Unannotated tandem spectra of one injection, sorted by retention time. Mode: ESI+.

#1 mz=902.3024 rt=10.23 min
603.5253:1000
602.5195:949
601.5117:746
604.5297:535
600.5062:449
884.7690:439
599.4997:181
605.5422:163
883.7675:97
577.5039:73
627.5246:64
606.5438:61
900.7939:58
576.5086:57
598.4921:47
866.7592:42
628.5287:40
626.5205:33
263.2357:32
578.5152:28
898.9414:24
264.2410:24

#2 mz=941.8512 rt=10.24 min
939.8123:1000
903.7400:287
59.0634:71

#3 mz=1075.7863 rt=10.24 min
941.7916:1000
195.0358:381
939.8123:367
1075.7809:226
903.7385:89
941.6927:23

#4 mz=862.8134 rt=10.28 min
575.5025:1000
549.4870:543
577.5169:493
551.5031:398
603.5312:277
565.5099:143
563.4946:128
564.5073:118
589.5122:102
562.4900:92
602.5204:84
588.5053:78
576.5077:72
845.7452:64
239.2373:43
561.4835:41
605.5429:37
265.2531:31
574.4899:29
604.5367:29
313.2755:29
591.5283:26

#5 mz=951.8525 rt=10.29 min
934.7927:1000
652.5365:750
602.5219:721
654.5525:606
601.5181:453
651.5336:391
653.5492:281
577.5190:253
922.7833:225
604.5365:173
605.5400:129
649.5176:109
603.5336:94
916.7853:87
623.5016:85
606.5438:84
315.2682:71
948.8069:65
339.2897:52
628.5376:43
316.2718:43
650.5157:43

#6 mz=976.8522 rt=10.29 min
951.8201:1000
652.5381:759
602.5225:748
654.5540:711
934.7916:524
601.5181:415
653.5464:388
651.5339:383
959.7934:274
630.5535:272
631.5562:220
629.5479:148
604.5381:139
655.5536:124
679.5637:104
605.5413:83
628.5363:82
603.5350:71
649.5093:71
677.5408:70
599.5040:68
626.5219:67

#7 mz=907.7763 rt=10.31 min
907.7695:1000
891.7650:312
889.7927:153
625.5159:38
577.5155:35
603.5340:35
651.5303:27
313.2511:20
287.2361:17
575.5011:16
601.5168:11
339.2905:8
904.9037:8
269.2261:7

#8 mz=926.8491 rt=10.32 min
604.5364:1000
603.5338:971
605.5402:954
909.7811:907
627.5254:731
625.5170:600
626.5204:531
577.5148:386
653.5400:348
651.5339:300
578.5211:268
652.5361:260
579.5244:219
339.2892:182
629.5394:155
575.5024:138
628.5356:126
924.7953:106
576.5042:104
907.7665:103
287.2368:95
601.5158:91

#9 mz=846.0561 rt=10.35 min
577.5148:1000
831.7381:204
575.5032:149
551.5014:137

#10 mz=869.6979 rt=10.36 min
853.7234:1000
869.6989:110
597.4845:30

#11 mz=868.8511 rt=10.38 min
857.7576:1000
601.5181:271
868.8425:144
839.7427:62
810.7532:45
575.5006:43
577.5157:42
810.6024:33
537.4852:31
527.4866:29
545.4861:25
551.5027:23
573.4841:21

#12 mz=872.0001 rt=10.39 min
857.7546:1000
868.7414:905
601.5197:208
868.8473:191
839.7569:73
810.7583:54
262.2519:49
575.5014:48
612.6114:47
577.5240:37
527.4753:33
810.6089:28
537.4951:22

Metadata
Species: Rattus norvegicus
Preparation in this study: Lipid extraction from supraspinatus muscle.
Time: 30 days after surgery
Health: rotator cuff tear
Setting: left shoulder
Material: supraspinatus muscle
Data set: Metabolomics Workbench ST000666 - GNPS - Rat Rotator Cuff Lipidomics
